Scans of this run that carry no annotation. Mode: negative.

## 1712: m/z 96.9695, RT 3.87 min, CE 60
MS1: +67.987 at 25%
{"masses": [78.959,96.970], "heights": [100,9]}

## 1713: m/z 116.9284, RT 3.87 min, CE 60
{"masses": [99.926,116.929], "heights": [96,100]}

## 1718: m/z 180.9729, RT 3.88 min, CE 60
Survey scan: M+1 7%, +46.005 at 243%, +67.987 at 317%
{"masses": [59.014,68.996,71.014,78.959,78.963,86.986,96.970,112.986,155.146,167.111], "heights": [4,100,3,27,4,24,12,54,3,3]}

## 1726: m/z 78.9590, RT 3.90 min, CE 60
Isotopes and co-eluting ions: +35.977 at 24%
{"masses": [62.964,78.959], "heights": [1,100]}

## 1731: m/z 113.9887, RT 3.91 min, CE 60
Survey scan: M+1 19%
{"masses": [68.996,69.999,113.989], "heights": [100,97,5]}

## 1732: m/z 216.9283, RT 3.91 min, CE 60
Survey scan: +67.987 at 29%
{"masses": [78.959,96.970], "heights": [100,47]}

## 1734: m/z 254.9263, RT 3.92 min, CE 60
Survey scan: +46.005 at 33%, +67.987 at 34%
{"masses": [70.307,72.338,78.959,85.381,90.051,123.360,159.241,186.940,230.437,246.577], "heights": [2,3,100,3,2,3,2,26,3,3]}

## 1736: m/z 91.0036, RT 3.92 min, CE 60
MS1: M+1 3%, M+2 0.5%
{"masses": [60.767,67.148], "heights": [100,96]}

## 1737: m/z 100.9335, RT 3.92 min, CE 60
{"masses": [59.014,73.029,83.931,84.984,100.934], "heights": [1,1,15,1,100]}

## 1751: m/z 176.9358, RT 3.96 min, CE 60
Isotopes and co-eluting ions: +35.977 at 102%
{"masses": [78.959,158.925,162.032,176.936], "heights": [100,8,2,7]}

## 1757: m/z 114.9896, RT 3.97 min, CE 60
{"masses": [68.996,69.999,78.959,97.931,114.990], "heights": [100,3,3,27,3]}

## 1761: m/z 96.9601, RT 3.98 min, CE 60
{"masses": [78.959,96.960], "heights": [100,2]}

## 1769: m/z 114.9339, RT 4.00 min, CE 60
{"masses": [68.996,69.999,78.959,97.931,114.934], "heights": [100,3,3,32,37]}

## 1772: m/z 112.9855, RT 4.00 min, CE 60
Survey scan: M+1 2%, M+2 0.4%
{"masses": [68.996,112.986], "heights": [100,2]}

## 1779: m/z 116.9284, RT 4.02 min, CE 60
{"masses": [99.926,116.929], "heights": [91,100]}

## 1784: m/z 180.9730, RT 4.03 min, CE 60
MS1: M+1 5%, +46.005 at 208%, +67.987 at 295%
{"masses": [59.014,68.996,71.014,78.959,86.987,93.034,96.970,110.140,112.986,128.017], "heights": [3,100,4,26,18,3,10,2,45,3]}

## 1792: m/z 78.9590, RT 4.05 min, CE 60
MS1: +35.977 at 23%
{"masses": [62.964,78.959], "heights": [1,100]}

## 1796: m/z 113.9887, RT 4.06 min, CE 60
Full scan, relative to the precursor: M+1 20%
{"masses": [68.996,69.999,113.989], "heights": [100,92,4]}

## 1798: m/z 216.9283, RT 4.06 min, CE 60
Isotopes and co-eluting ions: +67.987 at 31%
{"masses": [78.959,96.970], "heights": [100,45]}

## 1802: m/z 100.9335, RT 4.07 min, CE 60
{"masses": [55.018,59.014,73.029,83.931,100.934], "heights": [1,1,2,16,100]}

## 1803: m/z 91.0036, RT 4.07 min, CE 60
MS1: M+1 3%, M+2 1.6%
{"masses": [90.805,90.933,91.459,91.464], "heights": [46,61,100,45]}

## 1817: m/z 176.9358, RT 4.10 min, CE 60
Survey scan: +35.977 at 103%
{"masses": [78.959,158.925,176.936], "heights": [100,10,7]}

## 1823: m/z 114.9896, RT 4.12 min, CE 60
{"masses": [68.996,69.999,78.959,97.931,114.990], "heights": [100,3,3,27,3]}

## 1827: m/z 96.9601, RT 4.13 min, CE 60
{"masses": [78.959,96.960], "heights": [100,2]}

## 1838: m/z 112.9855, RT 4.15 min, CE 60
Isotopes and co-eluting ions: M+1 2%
{"masses": [68.996,112.986], "heights": [100,3]}

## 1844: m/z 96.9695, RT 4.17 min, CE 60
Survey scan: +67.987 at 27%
{"masses": [78.959,96.970], "heights": [100,10]}

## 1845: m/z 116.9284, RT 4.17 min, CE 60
{"masses": [99.926,116.929], "heights": [95,100]}

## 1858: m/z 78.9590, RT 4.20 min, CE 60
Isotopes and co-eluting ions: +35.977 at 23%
{"masses": [62.964,78.959], "heights": [1,100]}

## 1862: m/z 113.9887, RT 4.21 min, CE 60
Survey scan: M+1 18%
{"masses": [68.996,69.999,113.989], "heights": [100,96,5]}

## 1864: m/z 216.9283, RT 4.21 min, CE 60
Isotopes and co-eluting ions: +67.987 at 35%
{"masses": [78.959,96.970,198.918], "heights": [100,47,2]}

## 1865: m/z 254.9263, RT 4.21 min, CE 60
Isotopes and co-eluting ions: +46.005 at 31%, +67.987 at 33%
{"masses": [78.959,79.873,110.939,149.051,166.038,186.939], "heights": [100,2,2,2,2,27]}

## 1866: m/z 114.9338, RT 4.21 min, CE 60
{"masses": [68.996,69.999,78.959,97.931,114.934], "heights": [100,3,2,28,37]}

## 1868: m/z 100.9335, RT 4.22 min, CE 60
{"masses": [59.014,73.030,83.931,100.934], "heights": [1,2,16,100]}

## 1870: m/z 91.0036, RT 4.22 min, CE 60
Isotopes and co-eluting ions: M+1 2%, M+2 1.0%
{"masses": [70.326,77.702], "heights": [78,100]}

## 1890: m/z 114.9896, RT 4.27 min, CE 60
{"masses": [68.996,69.999,78.959,97.931,114.990], "heights": [100,4,2,30,4]}

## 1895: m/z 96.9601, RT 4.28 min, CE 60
{"masses": [78.959], "heights": [100]}

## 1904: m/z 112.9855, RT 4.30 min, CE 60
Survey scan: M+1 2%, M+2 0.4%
{"masses": [68.996,112.986], "heights": [100,2]}

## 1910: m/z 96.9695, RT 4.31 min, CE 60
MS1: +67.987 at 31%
{"masses": [78.959,96.970], "heights": [100,9]}

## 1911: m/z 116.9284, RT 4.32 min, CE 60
{"masses": [99.926,116.929], "heights": [97,100]}

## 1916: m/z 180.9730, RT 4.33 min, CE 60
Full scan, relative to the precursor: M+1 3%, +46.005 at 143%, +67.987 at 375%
{"masses": [59.014,68.996,70.011,71.014,78.959,84.991,86.986,96.970,101.025,112.986], "heights": [2,100,2,3,29,2,24,7,2,58]}

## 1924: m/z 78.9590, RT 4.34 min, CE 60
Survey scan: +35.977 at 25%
{"masses": [62.964,78.959], "heights": [1,100]}

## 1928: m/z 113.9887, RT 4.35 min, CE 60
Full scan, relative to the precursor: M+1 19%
{"masses": [68.996,69.999,113.989], "heights": [100,93,5]}

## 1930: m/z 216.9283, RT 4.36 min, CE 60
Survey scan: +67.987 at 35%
{"masses": [78.959,96.970,198.919], "heights": [100,48,2]}

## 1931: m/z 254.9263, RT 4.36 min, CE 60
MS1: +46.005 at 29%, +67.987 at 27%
{"masses": [78.959,186.939], "heights": [100,29]}

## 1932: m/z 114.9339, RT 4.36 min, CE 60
{"masses": [68.996,69.999,97.931,114.934], "heights": [100,3,30,35]}

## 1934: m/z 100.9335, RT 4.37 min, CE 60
{"masses": [59.014,73.029,83.931,100.934], "heights": [1,2,16,100]}

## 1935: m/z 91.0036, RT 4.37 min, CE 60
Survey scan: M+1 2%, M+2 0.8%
{"masses": [57.995,60.415,61.059,64.839], "heights": [85,100,91,88]}

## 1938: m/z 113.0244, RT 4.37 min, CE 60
{"masses": [68.996], "heights": [100]}

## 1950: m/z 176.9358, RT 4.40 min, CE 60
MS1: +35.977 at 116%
{"masses": [59.014,78.959,116.929,146.899,158.925,162.032,176.936], "heights": [3,100,2,3,8,2,5]}

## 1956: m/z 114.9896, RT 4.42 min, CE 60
{"masses": [68.996,69.999,78.959,97.931,114.990], "heights": [100,2,2,30,3]}

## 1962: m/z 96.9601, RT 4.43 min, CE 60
{"masses": [78.959], "heights": [100]}

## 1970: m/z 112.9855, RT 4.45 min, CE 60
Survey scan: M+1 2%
{"masses": [68.996,112.986], "heights": [100,3]}

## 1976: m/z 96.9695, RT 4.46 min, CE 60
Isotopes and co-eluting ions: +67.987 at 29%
{"masses": [78.959,96.970], "heights": [100,10]}

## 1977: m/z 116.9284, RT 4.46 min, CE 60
{"masses": [99.926,116.929], "heights": [89,100]}

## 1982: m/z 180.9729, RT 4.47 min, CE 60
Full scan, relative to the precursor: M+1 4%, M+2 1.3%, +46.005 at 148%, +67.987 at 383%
{"masses": [59.014,68.996,71.014,78.959,86.986,92.920,92.994,96.970,112.986], "heights": [4,100,2,21,21,2,2,5,45]}

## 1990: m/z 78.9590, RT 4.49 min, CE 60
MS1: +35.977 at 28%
{"masses": [62.964,78.959], "heights": [1,100]}

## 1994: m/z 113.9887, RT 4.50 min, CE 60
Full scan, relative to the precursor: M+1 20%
{"masses": [68.996,69.999,113.989], "heights": [100,95,4]}

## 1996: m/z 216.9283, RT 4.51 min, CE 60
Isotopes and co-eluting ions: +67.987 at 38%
{"masses": [78.959,96.970,97.066], "heights": [100,42,2]}

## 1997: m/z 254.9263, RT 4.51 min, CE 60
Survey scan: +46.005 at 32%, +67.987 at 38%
{"masses": [78.959,186.939,196.896], "heights": [100,30,2]}

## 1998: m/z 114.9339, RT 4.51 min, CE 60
{"masses": [68.996,69.999,78.959,97.931,114.934], "heights": [100,3,2,30,35]}

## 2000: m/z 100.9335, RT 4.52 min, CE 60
{"masses": [59.014,73.030,83.931,100.934], "heights": [1,1,18,100]}

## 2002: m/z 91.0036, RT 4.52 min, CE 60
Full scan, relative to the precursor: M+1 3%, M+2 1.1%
{"masses": [55.061,84.787], "heights": [78,100]}

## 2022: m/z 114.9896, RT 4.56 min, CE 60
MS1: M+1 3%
{"masses": [68.996,69.999,78.959,97.931,114.990], "heights": [100,3,3,30,3]}

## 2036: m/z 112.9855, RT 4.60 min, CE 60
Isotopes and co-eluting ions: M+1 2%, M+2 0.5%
{"masses": [68.996,112.986], "heights": [100,3]}

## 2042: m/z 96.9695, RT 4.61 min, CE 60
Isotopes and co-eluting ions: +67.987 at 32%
{"masses": [78.959,96.970], "heights": [100,9]}

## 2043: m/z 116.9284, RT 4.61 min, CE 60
{"masses": [99.926,116.929], "heights": [88,100]}

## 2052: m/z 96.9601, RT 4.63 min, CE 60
{"masses": [78.959], "heights": [100]}

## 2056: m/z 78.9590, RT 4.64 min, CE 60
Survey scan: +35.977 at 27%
{"masses": [62.964,78.959], "heights": [1,100]}

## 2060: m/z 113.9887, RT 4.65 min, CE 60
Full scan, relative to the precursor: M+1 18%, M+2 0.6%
{"masses": [68.996,69.999,113.989], "heights": [100,92,5]}

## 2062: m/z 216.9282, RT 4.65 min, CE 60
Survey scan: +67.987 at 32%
{"masses": [78.959,96.970], "heights": [100,48]}

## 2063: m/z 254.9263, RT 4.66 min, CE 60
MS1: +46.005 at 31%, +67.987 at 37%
{"masses": [78.959,112.986,186.939,196.896], "heights": [100,2,26,3]}

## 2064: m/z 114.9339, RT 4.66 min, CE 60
{"masses": [68.996,69.999,97.931,114.934], "heights": [100,4,32,40]}

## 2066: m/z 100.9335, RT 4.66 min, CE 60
{"masses": [73.030,83.931,100.934], "heights": [1,15,100]}

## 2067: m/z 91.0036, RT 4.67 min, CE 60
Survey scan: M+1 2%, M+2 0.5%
{"masses": [80.779], "heights": [100]}

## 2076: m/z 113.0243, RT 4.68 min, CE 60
{"masses": [68.996], "heights": [100]}

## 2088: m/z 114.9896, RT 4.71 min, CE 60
{"masses": [68.996,69.999,78.959,97.931,114.990], "heights": [100,2,2,30,3]}

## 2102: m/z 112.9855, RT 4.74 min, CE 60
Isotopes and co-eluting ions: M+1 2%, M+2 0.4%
{"masses": [68.996,112.986], "heights": [100,2]}

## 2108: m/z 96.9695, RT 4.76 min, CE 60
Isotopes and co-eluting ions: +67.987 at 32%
{"masses": [78.959,96.970], "heights": [100,9]}

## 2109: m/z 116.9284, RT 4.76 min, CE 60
{"masses": [99.926,116.929], "heights": [85,100]}

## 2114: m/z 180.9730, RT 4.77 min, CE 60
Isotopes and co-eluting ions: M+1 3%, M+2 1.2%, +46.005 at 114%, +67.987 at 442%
{"masses": [68.996,78.959,84.991,86.986,96.970,112.986], "heights": [100,14,3,19,5,50]}

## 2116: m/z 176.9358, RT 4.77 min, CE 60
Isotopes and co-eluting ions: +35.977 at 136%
{"masses": [59.014,78.959,99.926,146.898,158.926,176.936], "heights": [2,100,2,3,7,7]}

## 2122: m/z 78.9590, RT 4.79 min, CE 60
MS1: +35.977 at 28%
{"masses": [62.964,78.959], "heights": [1,100]}

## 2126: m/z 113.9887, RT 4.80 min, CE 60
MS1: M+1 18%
{"masses": [68.996,69.999,113.989], "heights": [100,94,5]}

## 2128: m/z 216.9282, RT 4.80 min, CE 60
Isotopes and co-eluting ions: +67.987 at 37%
{"masses": [78.959,96.970], "heights": [100,43]}

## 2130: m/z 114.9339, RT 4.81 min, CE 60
{"masses": [68.996,69.999,78.959,97.931,114.934], "heights": [100,3,2,33,38]}

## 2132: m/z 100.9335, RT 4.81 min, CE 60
{"masses": [73.030,83.931,100.934], "heights": [1,18,100]}

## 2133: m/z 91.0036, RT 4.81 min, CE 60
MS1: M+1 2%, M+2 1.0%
{"masses": [57.466,64.294,66.317,66.498,76.024,80.004,81.765], "heights": [74,90,76,100,85,91,87]}

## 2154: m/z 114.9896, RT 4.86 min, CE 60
{"masses": [68.996,69.999,97.931,114.990], "heights": [100,4,33,3]}

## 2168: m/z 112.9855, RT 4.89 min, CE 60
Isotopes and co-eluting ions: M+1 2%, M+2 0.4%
{"masses": [68.996,112.986], "heights": [100,3]}

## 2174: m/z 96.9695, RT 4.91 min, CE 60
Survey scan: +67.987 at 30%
{"masses": [78.959,96.970], "heights": [100,9]}

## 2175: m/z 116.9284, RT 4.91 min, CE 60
{"masses": [99.926,116.929], "heights": [91,100]}

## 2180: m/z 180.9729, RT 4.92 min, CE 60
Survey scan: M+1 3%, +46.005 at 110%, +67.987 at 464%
{"masses": [59.014,68.996,71.014,78.959,86.986,93.035,96.970,112.986], "heights": [2,100,3,17,22,4,6,44]}

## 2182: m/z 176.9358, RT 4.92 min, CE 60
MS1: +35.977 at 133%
{"masses": [62.964,78.959,116.929,117.035,146.899,158.926,176.937], "heights": [2,100,4,2,4,7,9]}

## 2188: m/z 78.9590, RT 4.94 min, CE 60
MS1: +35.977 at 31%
{"masses": [62.964,78.959], "heights": [1,100]}

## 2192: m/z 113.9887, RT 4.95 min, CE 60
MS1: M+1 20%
{"masses": [68.996,69.999,113.989], "heights": [100,91,4]}

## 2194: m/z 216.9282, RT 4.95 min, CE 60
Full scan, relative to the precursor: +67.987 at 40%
{"masses": [78.959,96.970], "heights": [100,45]}

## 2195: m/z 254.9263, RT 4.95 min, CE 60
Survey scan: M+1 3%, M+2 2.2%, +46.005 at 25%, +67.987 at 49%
{"masses": [78.959,112.985,186.940], "heights": [100,3,32]}

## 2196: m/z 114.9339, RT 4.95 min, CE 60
{"masses": [68.996,69.999,97.931,114.934], "heights": [100,3,29,35]}

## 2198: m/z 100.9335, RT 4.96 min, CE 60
{"masses": [59.014,73.030,83.931,98.932,100.934], "heights": [1,1,15,1,100]}

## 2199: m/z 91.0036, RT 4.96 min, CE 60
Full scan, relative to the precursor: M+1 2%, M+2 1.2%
{"masses": [57.801,57.907,62.758,78.011], "heights": [100,82,77,98]}

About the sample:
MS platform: Thermo Q Exactive Orbitrap
Preparation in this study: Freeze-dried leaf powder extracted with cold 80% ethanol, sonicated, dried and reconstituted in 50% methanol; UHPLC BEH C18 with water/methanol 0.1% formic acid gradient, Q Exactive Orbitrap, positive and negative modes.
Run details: run type: standard; method: negative mode; material: salicylic acid, abscisic acid, jasmonic acid, hydroxytyrosol mix; chromatography: Reversed phase; ACQUITY UPLC BEH C18 (100 x 2.1mm,1.7um)
Project: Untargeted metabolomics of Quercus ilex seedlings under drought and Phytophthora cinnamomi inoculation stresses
